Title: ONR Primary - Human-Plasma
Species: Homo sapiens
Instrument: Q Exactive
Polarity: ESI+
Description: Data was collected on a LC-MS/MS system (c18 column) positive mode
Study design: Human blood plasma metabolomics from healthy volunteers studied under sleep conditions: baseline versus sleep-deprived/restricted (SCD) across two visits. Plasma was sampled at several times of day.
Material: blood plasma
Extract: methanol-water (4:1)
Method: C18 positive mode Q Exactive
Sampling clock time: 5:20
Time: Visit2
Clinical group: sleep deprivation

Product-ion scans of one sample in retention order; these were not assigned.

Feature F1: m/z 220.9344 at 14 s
52.899 13
62.982 55
68.098 16
77.067 16
80.948 222
82.945 170
87.977 143
90.977 999
104.992 218
120.003 19
133.037 29
146.069 29
159.051 235
160.054 142
177.061 745
178.064 110
203.039 94

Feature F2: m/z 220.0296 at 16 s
56.965 19
62.982 112
80.948 271
82.945 523
84.960 32
87.977 163
90.977 317
97.100 24
98.975 100
104.992 249
116.986 54
130.122 52
144.101 29
159.050 553
162.050 158
177.061 999
203.039 117

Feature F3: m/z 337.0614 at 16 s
62.982 35
72.081 14
80.948 46
132.003 177
134.019 14
138.052 78
146.019 66
160.034 30
162.050 19
164.029 43
175.045 95
178.008 55
182.042 14
189.061 18
203.040 13
203.076 142
204.024 306
217.056 67
221.051 12
221.087 65
233.051 58
235.066 14
247.066 71
261.045 33
265.063 16
279.056 169
293.071 12
337.061 999

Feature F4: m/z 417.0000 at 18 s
62.982 25
80.948 102
82.945 14
90.034 10
96.922 14
114.893 16
132.003 19
177.887 10
180.904 23
191.040 23
199.991 261
242.982 10
255.033 86
269.048 75
271.075 12
300.940 42
323.020 64
337.036 48
359.046 104
381.025 999
382.028 20

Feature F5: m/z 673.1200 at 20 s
103.985 21
182.043 20
199.990 102
203.076 42
204.024 116
247.066 29
260.274 22
279.057 73
315.079 727
316.081 34
337.061 999
338.063 40
381.025 415

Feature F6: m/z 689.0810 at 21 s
55.060 14
175.179 17
182.042 26
226.161 15
315.079 999
316.083 35
353.035 124
396.992 108
428.318 21
451.004 17
470.923 20
483.947 18
503.657 18
668.455 20
671.844 21

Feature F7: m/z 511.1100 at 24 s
225.055 56
243.065 249
269.045 98
287.054 441
305.064 105
315.078 49
331.044 999

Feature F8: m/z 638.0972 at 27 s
52.902 33
69.056 33
74.026 35
132.065 370
150.020 35
160.060 999
293.098 508
347.016 42

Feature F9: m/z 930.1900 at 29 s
85.112 66
127.891 72
132.065 149
160.060 930
197.061 76
277.142 77
285.304 72
293.097 999
322.061 70
599.233 79

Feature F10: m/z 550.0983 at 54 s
55.075 48
77.975 48
112.099 61
146.060 122
188.070 999
205.097 371
302.017 81

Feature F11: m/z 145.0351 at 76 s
56.965 14
78.997 14
84.960 143
97.007 97
98.096 12
102.970 38
118.065 176
120.981 11
122.019 999

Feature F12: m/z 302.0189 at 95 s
70.065 232
71.930 76
72.937 99
90.948 122
112.099 999
114.935 65
135.820 61
243.008 66
269.772 57
302.019 89

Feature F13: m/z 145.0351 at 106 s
84.960 125
97.008 104
102.970 34
122.019 999
123.023 16
145.035 11

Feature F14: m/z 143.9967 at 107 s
56.965 13
78.997 19
84.960 999
97.008 184
98.096 13
102.013 11
102.948 21
102.970 254
120.024 386
120.981 127
122.019 618
143.997 14

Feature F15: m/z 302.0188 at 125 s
70.065 152
72.937 59
90.948 154
112.099 999
161.082 70
243.006 85
299.904 61
302.020 92

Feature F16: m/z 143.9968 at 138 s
56.965 23
60.958 18
78.997 19
84.960 999
90.006 10
97.008 219
102.013 22
102.970 268
120.024 502
120.981 120
121.027 10
122.019 911
128.080 10

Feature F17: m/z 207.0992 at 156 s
53.898 47
84.960 999
102.970 236
126.839 55
143.997 267
149.060 64
207.099 696

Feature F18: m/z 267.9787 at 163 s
80.948 31
115.058 21
117.057 313
117.917 25
123.972 26
143.073 245
145.052 47
197.974 32
224.974 51
225.968 999
226.971 37
267.979 304

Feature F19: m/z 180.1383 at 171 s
51.071 22
56.965 999
97.991 384
113.128 26
116.002 438
116.972 278
134.012 343
139.988 62
140.068 33
148.961 41
152.023 37
155.973 29
156.970 28
157.918 28
166.078 34
180.138 662

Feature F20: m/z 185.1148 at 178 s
84.960 635
96.012 28
96.961 31
102.970 146
120.980 51
143.997 47
162.008 56
185.115 999

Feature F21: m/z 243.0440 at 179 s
56.965 38
105.034 48
127.035 32
140.057 32
160.914 34
179.001 184
197.012 999
198.015 43
215.022 360

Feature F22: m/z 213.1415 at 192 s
67.065 53
88.076 241
90.903 69
129.048 143
131.930 273
133.087 56
145.042 132
149.940 999
162.810 55
195.131 69
197.111 62
213.142 710

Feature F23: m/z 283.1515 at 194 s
89.060 72
92.005 62
197.804 81
243.030 109
261.041 999
283.152 442

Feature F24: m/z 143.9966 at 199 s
56.965 26
60.958 62
60.987 13
71.952 18
78.997 27
79.018 26
84.960 907
88.024 17
89.097 11
97.007 215
102.013 25
102.970 217
104.008 13
120.023 578
120.981 137
121.027 17
121.966 20
122.019 999
134.012 23

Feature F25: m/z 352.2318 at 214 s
102.959 58
120.155 60
152.826 77
156.960 71
249.193 448
292.198 999
303.077 67
352.233 796

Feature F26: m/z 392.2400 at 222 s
88.073 52
104.944 51
246.184 478
267.015 49
312.677 52
371.903 51
392.244 999

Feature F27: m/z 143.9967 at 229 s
56.965 15
60.958 27
70.013 14
78.897 13
78.997 11
79.018 54
84.960 725
88.023 25
97.007 215
102.013 15
102.970 195
104.008 18
120.023 423
120.980 102
121.027 16
121.966 55
122.019 999
135.069 12

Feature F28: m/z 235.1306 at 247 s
102.055 137
151.075 139
160.059 75
171.033 89
189.043 315
211.941 84
235.130 999

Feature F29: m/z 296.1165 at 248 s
84.960 107
158.928 76
176.938 269
204.932 145
214.917 100
222.944 109
232.928 999
250.938 591
255.089 120
273.099 470
291.111 556

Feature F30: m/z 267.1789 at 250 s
83.021 117
89.954 15
147.196 18
207.101 21
207.146 235
223.131 19
225.112 118
249.112 30
267.179 999

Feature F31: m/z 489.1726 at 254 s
69.005 44
154.933 55
172.942 261
178.054 53
190.953 308
195.960 71
213.969 82
231.812 58
327.162 105
345.173 103
363.183 56
407.121 64
425.130 344
434.767 55
443.141 999
444.144 83

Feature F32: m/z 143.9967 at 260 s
56.965 14
60.958 62
78.997 49
79.018 138
81.948 11
84.960 718
88.023 101
97.008 204
102.013 22
102.970 158
104.008 14
105.043 11
120.023 352
120.981 80
121.966 111
122.019 999
134.011 14

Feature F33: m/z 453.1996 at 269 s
50.947 66
220.919 72
230.239 74
338.896 86
453.196 999

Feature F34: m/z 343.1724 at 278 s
75.902 70
112.100 326
297.168 145
343.172 999

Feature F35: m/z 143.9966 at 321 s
52.930 12
56.965 133
60.958 69
62.929 157
70.013 111
78.997 16
79.018 999
84.960 601
88.023 695
97.008 117
97.028 19
102.970 139
103.955 85
120.023 227
120.965 76
120.981 30
121.966 815
122.019 882

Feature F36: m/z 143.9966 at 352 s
56.965 77
60.958 67
61.928 19
62.929 175
70.013 19
79.018 453
84.960 528
88.023 247
88.877 16
92.067 16
97.007 116
102.970 125
103.955 81
120.023 171
120.965 116
120.981 64
121.966 999
122.019 752

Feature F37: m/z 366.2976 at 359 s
56.047 27
63.953 27
322.710 36
366.298 999

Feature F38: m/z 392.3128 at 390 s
73.882 64
78.910 67
200.253 94
311.188 146
392.315 999

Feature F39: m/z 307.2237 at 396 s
58.050 58
66.929 60
67.054 67
81.070 69
95.085 77
97.065 70
107.085 107
107.913 66
109.101 77
121.101 83
135.117 62
224.825 59
307.224 999

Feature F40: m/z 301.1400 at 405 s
55.935 22
56.050 23
63.004 21
70.065 232
71.929 45
72.937 130
90.947 114
97.076 46
99.091 40
99.948 49
102.055 35
108.958 35
111.092 44
112.099 999
115.980 25
116.951 54
117.958 42
130.966 51
132.945 45
157.006 42
163.125 24
174.008 33
243.006 56
293.228 28
301.141 595

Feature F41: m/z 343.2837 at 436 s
66.090 82
70.065 135
78.961 92
112.100 999
114.095 90
239.777 92
286.730 101
302.020 455

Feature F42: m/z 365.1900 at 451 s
67.054 39
70.958 42
72.937 48
76.947 27
95.049 31
95.085 31
191.975 27
206.095 31
271.749 35
277.088 32
279.104 158
281.122 248
283.135 164
289.719 30
297.115 71
299.129 257
301.145 999
302.148 108
319.156 858
320.161 35
347.294 68

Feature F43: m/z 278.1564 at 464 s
55.918 45
66.089 45
67.055 89
80.948 86
81.070 74
104.063 50
107.085 65
278.157 999

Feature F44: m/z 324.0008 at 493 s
68.924 41
75.935 34
84.892 36
103.001 39
105.042 52
112.930 46
129.931 42
158.959 65
181.951 99
193.802 46
196.938 52
196.998 91
198.954 271
212.969 154
238.000 78
239.009 83
251.980 64
264.988 999
281.991 65
282.999 66
324.000 190

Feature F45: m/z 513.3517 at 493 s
61.940 32
495.340 59
513.354 999

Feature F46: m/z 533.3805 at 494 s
99.092 55
119.065 52
253.141 999
255.156 908
533.380 120

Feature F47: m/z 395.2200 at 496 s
116.972 281
116.984 391
131.000 143
143.000 128
145.015 112
157.015 133
158.995 323
167.036 66
169.016 73
170.995 136
173.011 569
174.990 621
177.006 497
181.051 119
185.011 115
187.026 315
189.005 999
191.021 138
195.067 87
199.025 119
203.020 237
213.040 97
217.038 66
313.166 296
330.181 111
331.177 927
332.179 73
349.188 443

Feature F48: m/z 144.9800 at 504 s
62.929 209
103.955 104
121.966 999
144.982 40

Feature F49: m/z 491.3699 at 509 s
211.130 999
239.161 287
264.852 65
300.281 70
303.227 96
491.373 436

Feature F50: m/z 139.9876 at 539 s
56.943 10
57.935 184
72.937 45
74.097 33
75.946 10
90.948 19
98.961 68
113.964 33
116.972 999
117.976 13
131.974 15
139.988 39

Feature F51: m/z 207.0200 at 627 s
84.946 15
105.989 11
115.964 999
116.972 63
122.942 11
133.975 383
156.991 18
165.991 49
184.001 112
